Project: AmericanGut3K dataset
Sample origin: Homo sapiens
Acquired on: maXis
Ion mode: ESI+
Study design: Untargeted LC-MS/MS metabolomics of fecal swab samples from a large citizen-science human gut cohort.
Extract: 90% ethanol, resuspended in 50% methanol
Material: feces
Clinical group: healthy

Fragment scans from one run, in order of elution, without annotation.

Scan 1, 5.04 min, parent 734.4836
89.0604 8
133.0874 8
171.1395 100
172.1415 14
177.1125 5
717.4654 9
718.4723 3
734.4913 71

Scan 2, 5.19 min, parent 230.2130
85.0166 6
86.0570 8
149.0855 9
184.2008 7
185.2095 7
202.2182 53
203.2306 8
212.1956 12
212.2418 8
230.2153 100

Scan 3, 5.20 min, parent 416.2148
119.0861 100
120.0884 12
133.0657 3
135.0820 14
416.2158 3

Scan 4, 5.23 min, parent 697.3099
423.2122 8
457.2279 16
517.2376 20
577.2698 18
578.2809 7
637.2878 15
675.2659 14
695.3368 11
695.4277 14
697.3076 100

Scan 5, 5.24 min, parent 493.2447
115.0547 14
163.1115 20
175.1182 15
175.1477 18
177.1111 23
373.1904 14
415.2746 16
433.2245 16
448.1672 17
493.2458 100

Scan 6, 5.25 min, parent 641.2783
199.1514 23
253.2195 18
323.2566 26
519.2557 16
521.2292 14
580.2951 14
581.2512 26
607.4218 13
639.2934 48
641.2855 100

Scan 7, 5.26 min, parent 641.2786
133.1028 8
157.0979 10
199.1474 8
200.1496 17
259.1694 8
521.2537 11
579.2817 10
581.2599 27
639.3022 23
641.2767 100

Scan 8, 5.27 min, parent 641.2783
143.0880 5
199.1500 15
259.1720 6
437.2455 4
521.2324 6
522.2408 4
581.2512 12
582.2637 5
639.3036 31
641.2811 100

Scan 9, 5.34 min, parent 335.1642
91.0599 10
133.0982 9
195.1226 9
224.0951 9
279.2358 8
306.3310 10
317.2106 8
333.1872 13
333.2353 15
335.1610 100

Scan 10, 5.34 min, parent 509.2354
203.1544 7
343.6931 6
389.1943 18
449.2040 7
450.2117 7
451.2398 7
454.3325 5
455.1506 5
500.1324 7
509.2424 100

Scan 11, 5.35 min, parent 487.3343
145.0997 30
175.1495 32
233.1908 35
247.1696 50
401.1699 46
413.2525 50
442.1896 31
444.1455 34
469.3326 27
485.3125 100

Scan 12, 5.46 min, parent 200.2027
88.0753 14
128.9541 5
153.1310 6
179.9933 6
200.2026 100
